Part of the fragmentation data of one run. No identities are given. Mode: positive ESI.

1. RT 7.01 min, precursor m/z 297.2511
strong (>30%): 169.1272 95.0880 81.0721
medium (5-30%): 279.2388 170.1289 155.1475 153.1320 149.1357 135.1203 133.1053 127.1164 121.1037 109.1042 107.0890 105.0736 93.0723 91.0558 83.0884 79.0568 67.0564
weak (<5%): 181.1630 173.1383 151.1175 147.1211 137.1378 131.0883 123.1206 119.0871

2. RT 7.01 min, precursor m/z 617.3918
strong (>30%): 617.3870
medium (5-30%): 614.8817 614.3779 319.2343 247.2125 177.1175 133.0895 121.0679 89.0621
weak (<5%): 615.3848 558.0308 540.0206 495.2697 478.0018 451.2425 407.2160 320.2370 291.2408 248.2166 166.0949 165.0958 163.1160 147.0839 144.0816 135.0843 124.0839 102.0706 85.1041

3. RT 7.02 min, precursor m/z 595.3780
strong (>30%): 595.3738 313.1635
medium (5-30%): 592.8675 592.3653 247.2130 177.1167 133.0897 121.0680 89.0620
weak (<5%): 593.8696 593.3685 495.2697 451.2414 407.2144 314.1669 299.1466 291.2399 279.2412 221.1458 166.0964 165.0964 149.1001 147.0840 144.0816 124.0849 102.0705 87.0468 85.1028

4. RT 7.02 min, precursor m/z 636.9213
strong (>30%): 337.1136 291.2406 247.2131 177.1172 133.0897 121.0674 89.0620
medium (5-30%): 633.4321 495.2708 451.2436 407.2163 338.1169 292.2418 248.2163 221.1453 209.1236 188.1088 166.0951 165.0949 163.1163 155.1044 149.1004 147.0849 144.0811 135.0840 124.0841 102.0704 85.1036

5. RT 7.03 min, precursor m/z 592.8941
strong (>30%): 291.2413 247.2129 177.1173 133.0894 121.0677 89.0623
medium (5-30%): 590.4088 589.4080 495.2700 451.2431 407.2150 363.1870 248.2180 221.1446 166.0956 165.0966 163.1155 155.1033 149.0996 147.0855 144.0815 135.0849 134.0941 124.0859 102.0700 87.0466 85.1031

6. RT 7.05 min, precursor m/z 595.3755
strong (>30%): 595.3737
medium (5-30%): 592.8663 592.3630 313.1639 247.2124 177.1177 133.0891 121.0679 89.0621
weak (<5%): 593.3658 495.2640 451.2418 407.2126 314.1643 297.2511 291.2399 221.1433 188.1091 183.1437 166.0956 165.0965 149.1002 147.0843 144.0809 135.0847 102.0707 87.0474 85.1025

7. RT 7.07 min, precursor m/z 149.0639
strong (>30%): 105.0376 95.0510
medium (5-30%): 149.0635 106.0445 77.0411

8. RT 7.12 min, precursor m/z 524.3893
strong (>30%): 184.0800
medium (5-30%): 524.3898 341.3173 185.0829 125.0044 104.1105
weak (<5%): 507.3818 506.3782 342.3208 258.1195 105.1140 86.0993

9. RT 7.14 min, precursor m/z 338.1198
strong (>30%): 338.1215 321.2200 296.2684 251.0893 166.1644 109.1049 105.0377
medium (5-30%): 153.1361 107.0887 83.0876

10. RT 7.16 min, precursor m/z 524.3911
strong (>30%): 184.0804
medium (5-30%): 524.3907 341.3192 185.0834 125.0044 104.1108
weak (<5%): 521.3273 507.3845 506.3797 342.3219 258.1212 105.1136 86.0998

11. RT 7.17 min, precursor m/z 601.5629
strong (>30%): 283.2743 265.2630 247.2517
medium (5-30%): 284.2778 266.2664 248.2551 227.2094 213.1931 209.1980 199.1770 195.1820 191.1869 185.1610 181.1657 177.1707 171.1446 167.1495 163.1544 157.1288 153.1333 149.1382 143.1123 139.1171 135.1220 125.1009 121.1058 97.1047
weak (<5%): 129.0957

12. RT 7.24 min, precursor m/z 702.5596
strong (>30%): 702.5605 177.1183 133.0905 89.0628
medium (5-30%): 686.5404 685.5318 503.3260 365.1488 315.3003 271.2726 265.1748 221.1461 178.1235 134.0935 127.1527 117.0943 113.1366 111.1210 85.1040
weak (<5%): 687.5378 519.3550 227.2441 183.2146 175.1014 161.1228 131.0748 99.1197 87.0473

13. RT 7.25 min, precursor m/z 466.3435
strong (>30%): 294.3254
medium (5-30%): 466.3469 464.3218 463.3196 448.3332 312.3370 295.3284 155.0168 133.0897 89.0627
weak (<5%): 449.3365 443.3042 393.3083 392.3025 333.1974 313.3388 296.3329 289.1703 283.1835 177.1192 142.0299 98.9864 97.1034 95.0888 85.1050 84.0842 83.0891 71.0885

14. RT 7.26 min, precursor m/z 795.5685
strong (>30%): 795.5684
weak (<5%): 793.5513 792.6243 177.1180 133.0904 89.0621

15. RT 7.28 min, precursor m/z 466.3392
strong (>30%): 294.3224
medium (5-30%): 466.3409 463.3106 448.3277 392.3041 312.3321 295.3257 155.0148 133.0883 89.0614
weak (<5%): 464.4233 464.3211 463.2679 449.3332 377.2251 364.3274 333.1957 313.3365 307.2749 289.1662 177.1160 111.1189 105.0690 98.9864 97.1029 95.0872 85.1035 84.0819

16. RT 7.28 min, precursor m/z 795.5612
strong (>30%): 795.5611
weak (<5%): 792.6104 133.0887

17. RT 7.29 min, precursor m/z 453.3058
strong (>30%): 453.3038 450.7974 450.2938
medium (5-30%): 451.7973 451.2995 428.2784 277.1014 251.0841 233.0762 207.0592 177.1174 133.0890 89.0622
weak (<5%): 450.7129 433.3046 428.7816 321.1305 296.2017 289.1681 251.0641 223.0652 205.0969 205.0551 183.0808 151.0792 144.0829 134.0941 71.0883

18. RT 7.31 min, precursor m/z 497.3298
strong (>30%): 497.3270
medium (5-30%): 495.3192 494.8192 494.3184 133.0880 89.0608
weak (<5%): 495.8247 494.2348 472.8048 472.3068 433.1999 377.2210 333.1918 289.1682 277.0976 251.0887 207.0564 177.1129 166.0934 144.0795 124.0835 102.0694 87.0452 85.1024 80.0563

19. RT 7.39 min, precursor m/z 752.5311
strong (>30%): 752.5316 751.5279

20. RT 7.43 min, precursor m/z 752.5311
strong (>30%): 752.5317 751.5281

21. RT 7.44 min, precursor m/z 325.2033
strong (>30%): 325.2044
medium (5-30%): 269.1414 215.0293 179.0043 95.0866
weak (<5%): 293.0700 251.0837 249.0419 205.0133 165.1312 165.0419 134.9772 133.1019 123.1188 121.1005 93.0688 81.0716

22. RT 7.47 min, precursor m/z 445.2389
strong (>30%): 443.3410
medium (5-30%): 445.2393 389.1760
weak (<5%): 390.1793 333.1128 315.1018 259.0388 179.0711

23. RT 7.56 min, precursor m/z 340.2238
strong (>30%): 340.2239 251.0833 163.0771 105.0352
medium (5-30%): 338.1105 321.1284 318.2104 278.1003 277.0995 275.1998 249.1189 233.0740 227.1072 225.0677 207.0563 205.0926 189.0456 183.0762 181.0413 174.0759 163.0292 161.0657 139.0556 119.0032
weak (<5%): 295.1119 294.2211 274.1844 252.0916

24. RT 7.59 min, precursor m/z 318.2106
strong (>30%): 318.2111 251.0829 150.0654 149.0617 105.0356
medium (5-30%): 296.6995 296.1954 295.1166 277.0976 233.0711 227.1088 225.0675 207.0556 205.0944 189.0478 183.0809 181.0397 163.0299 161.0666 151.0685 145.0183 139.0525 106.0383
weak (<5%): 148.0597 100.9912

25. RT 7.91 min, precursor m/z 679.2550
strong (>30%): 677.4863 365.1396 353.2693 350.2609 337.1077
medium (5-30%): 367.1969 366.1418 354.2741 351.2286 350.7629 338.1129 231.1476
weak (<5%): 677.3725 677.2438 387.2447 369.2258 368.2003 367.1463 359.2691 352.2359 351.7692 351.2671 349.2778 347.2607 339.1082 331.2157 313.2737 313.2025

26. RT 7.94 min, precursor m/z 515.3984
strong (>30%): 513.3593 387.2452 350.7622 350.2606 331.2192 313.2066 231.1456 223.0500
medium (5-30%): 513.3116 405.2559 388.2473 367.1944 352.2567 351.2650 349.2267 332.2237 313.2776 240.1518 167.0236 149.0140 131.0014 121.0342 112.0296 109.1020 85.1025
weak (<5%): 368.2015 295.1969 95.0854

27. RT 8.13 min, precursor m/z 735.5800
strong (>30%): 379.2849 184.0748
medium (5-30%): 380.2872 185.0775
weak (<5%): 735.5792 733.4568 437.2258 381.2873 379.2053 378.3011 377.2769 376.7815 376.2789 365.1383 335.2600 186.0798 125.0006

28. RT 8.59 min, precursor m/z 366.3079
strong (>30%): 366.3043 339.2238 130.0653 105.0355

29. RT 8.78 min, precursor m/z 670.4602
strong (>30%): 670.4594
medium (5-30%): 667.5182 117.0912
weak (<5%): 668.5192 668.3835 667.4659 667.3760 633.1775 632.1657 631.1705 621.4186 563.3829 512.4386 505.3378 447.2982 389.2606 371.2444 337.0995 331.2174 313.2016 233.1756 186.1257 184.0761 175.1338 157.1242 157.1026 149.0617 81.0301

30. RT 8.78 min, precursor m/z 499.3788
strong (>30%): 499.3784
medium (5-30%): 497.3615
weak (<5%): 497.2805 496.3561 399.2898 211.0286 208.1097 159.0914 149.0625

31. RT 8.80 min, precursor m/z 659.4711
strong (>30%): 621.4260 563.3815 505.3371 447.2946 389.2544 331.2126 313.2022 233.1770 184.0744 175.1343 117.0913
medium (5-30%): 657.4525 656.4494 643.4566 622.4243 564.3751 506.3435 448.3001 390.2628 371.2405 186.1289 177.1166 157.1222 149.0589 137.1048 115.0752 108.0853 99.0808

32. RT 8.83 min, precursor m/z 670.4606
strong (>30%): 670.4604
weak (<5%): 668.5154 667.5114 667.4459 621.4214 564.3851 563.3832 506.3481 505.3368 448.2987 447.2942 408.2084 407.2060 389.2524 387.2324 371.2461 331.2116 314.2013 313.2020 291.2203 255.1580 233.1755 186.1245 184.0738 175.1348 157.1055 149.0596 117.0906

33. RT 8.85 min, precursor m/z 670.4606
strong (>30%): 670.4600
medium (5-30%): 407.2069
weak (<5%): 668.5187 668.4636 667.5107 667.4502 667.3863 621.4222 617.3014 563.3792 543.2390 506.3467 505.3358 447.2969 408.2050 389.2524 387.2328 331.2088 313.1964 255.1609 177.1172 175.1353 157.1234 157.1024 149.0611 147.1172 117.0916 99.0810

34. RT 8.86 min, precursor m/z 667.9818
strong (>30%): 666.4413 665.4403
medium (5-30%): 665.3394 621.4161 563.3812 505.3335 447.2960 419.2182 407.1977 389.2506 371.2447 357.2652 351.1255 337.1100 331.2118 313.2404 313.2029 283.2623 278.9903 255.1575 233.1754 215.1408 191.0120 186.1259 175.1348 157.1029 117.0911 115.0760

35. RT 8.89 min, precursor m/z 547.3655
strong (>30%): 547.3616
medium (5-30%): 337.1069 235.1290 221.1164
weak (<5%): 545.3788 477.2473 376.3997 338.1106 337.2343 251.1611 233.0779 222.1255 207.0996 191.1406 149.0626

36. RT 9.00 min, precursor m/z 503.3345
strong (>30%): 503.3359 500.3766
medium (5-30%): 501.3850
weak (<5%): 499.3832 105.0729

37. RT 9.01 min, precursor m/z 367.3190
strong (>30%): 367.3186 365.1358
medium (5-30%): 365.1962 243.0973 105.0318
weak (<5%): 130.0640

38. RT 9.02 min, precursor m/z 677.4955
strong (>30%): 365.1365 337.1045 117.0906
medium (5-30%): 675.4756 366.1401 338.1087 309.2261 233.1755 175.1333 166.1282 157.1239 137.1078 115.0744 108.0868 99.0803 87.0446
weak (<5%): 675.3878 674.4731 425.3055 367.2687 291.2178 215.1660 176.1376 159.1390 118.0934 116.0807 88.0488 79.0626

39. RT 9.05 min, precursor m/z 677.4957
strong (>30%): 365.1361 337.1047
medium (5-30%): 366.1407 338.1086 233.1747 184.0734 175.1341 157.1217 117.0913 115.0757 108.0851 99.0807 87.0442
weak (<5%): 675.4740 675.3972 674.4905 367.2710 367.1438 339.1061 309.2190 282.2782 166.1278 159.1400 137.1088 118.0933 100.0828 97.0647 79.0651

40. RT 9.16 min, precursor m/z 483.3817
strong (>30%): 483.3805
medium (5-30%): 481.3646 480.5534
weak (<5%): 149.1330 147.1201 124.1118

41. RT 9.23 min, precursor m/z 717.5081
strong (>30%): 679.4607 621.4181 563.3765 505.3329 447.2936 389.2508 313.2004 233.1754 175.1333 117.0907
medium (5-30%): 680.4645 622.4229 564.3827 506.3379 448.2997 429.2812 390.2576 371.2400 331.2070 215.1486 186.1249 184.0735 157.1210 157.1059 115.0743 108.0865 99.0806 87.0440

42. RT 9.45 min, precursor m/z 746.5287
strong (>30%): 737.5009 679.4577 621.4181 563.3778 505.3335 447.2917 389.2523 233.1748 186.1247 175.1323 157.1216 157.1056 117.0910 115.0754
medium (5-30%): 680.4621 622.4254 564.3772 503.3167 448.2953 390.2549 371.2379 331.2091 313.2000 291.2187 184.0749 137.1074 108.0851 99.0804

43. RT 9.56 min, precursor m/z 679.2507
strong (>30%): 365.1367 337.1054
medium (5-30%): 366.1383 338.1081 184.0728
weak (<5%): 677.4949 367.1436 366.0848 339.1189 339.0994 264.2685 243.1024 186.0813 185.0765

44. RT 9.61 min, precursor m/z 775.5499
strong (>30%): 737.5012 679.4604 621.4194 563.3787 505.3346 447.2931 389.2517 331.2116 233.1749 186.1254 175.1336 157.1225 157.1042 117.0911 99.0805
medium (5-30%): 738.5182 622.4184 506.3391 503.3205 448.2976 390.2539 371.2381 313.2000 291.2161 166.1295 137.1077 115.0747 108.0860

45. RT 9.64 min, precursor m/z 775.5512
strong (>30%): 737.5033 679.4604 621.4184 563.3763 505.3320 447.2932 389.2510 233.1749 186.1244 175.1338 157.1228 157.1035 117.0906 115.0760
medium (5-30%): 738.5098 680.4669 622.4206 564.3799 506.3424 448.2944 390.2524 331.2100 313.1975 255.1567 137.1071 108.0859 99.0803 87.0446

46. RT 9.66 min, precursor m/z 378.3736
strong (>30%): 378.3742
medium (5-30%): 304.2981 154.1228 80.0493
weak (<5%): 376.3514 361.3708 332.3274 322.3116 292.2985 149.0568 137.1218 95.0869

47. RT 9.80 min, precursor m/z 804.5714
strong (>30%): 737.5033 679.4600 621.4167 563.3748 505.3379 447.2929 389.2512 233.1754 175.1335 157.1228 157.1045 117.0910 115.0756 108.0869
medium (5-30%): 796.5436 795.5499 738.5095 680.4657 622.4224 564.3806 506.3425 448.2953 371.2426 331.2095 313.2011 291.2151 186.1263 99.0799

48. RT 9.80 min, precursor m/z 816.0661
strong (>30%): 816.0648
medium (5-30%): 621.4182 563.3785 505.3333 447.2930 389.2513 186.1243 117.0912
weak (<5%): 795.5494 738.5054 737.5059 680.4628 679.4611 622.4260 564.3787 506.3414 448.2978 390.2541 371.2406 331.2101 313.1980 273.1902 233.1750 215.1423 175.1325 157.1208 157.1028 99.0799

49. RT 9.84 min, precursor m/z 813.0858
strong (>30%): 795.5375 737.5044 679.4618 621.4200 564.3826 563.3776 505.3353 447.2929 389.2518 233.1741 186.1249 175.1340 157.1233 157.1042 117.0908 99.0806
medium (5-30%): 738.5016 680.4647 622.4190 506.3432 448.2986 390.2560 331.2123 313.1982 291.2167 244.1665 215.1481 87.0436

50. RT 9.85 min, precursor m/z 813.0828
strong (>30%): 795.5410 737.5064 680.4601 679.4595 622.4202 621.4174 563.3777 506.3361 505.3345 447.2928 389.2518 233.1746 215.1475 186.1248 175.1333 157.1213 157.1041 117.0910
medium (5-30%): 796.5469 738.5073 564.3787 371.2439 331.2071 313.1985 291.2177 244.1697 206.1414 115.0751

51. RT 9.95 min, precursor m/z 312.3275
strong (>30%): 149.0601 105.0340
medium (5-30%): 312.3253

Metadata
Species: Homo sapiens
Mass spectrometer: maXis
Preparation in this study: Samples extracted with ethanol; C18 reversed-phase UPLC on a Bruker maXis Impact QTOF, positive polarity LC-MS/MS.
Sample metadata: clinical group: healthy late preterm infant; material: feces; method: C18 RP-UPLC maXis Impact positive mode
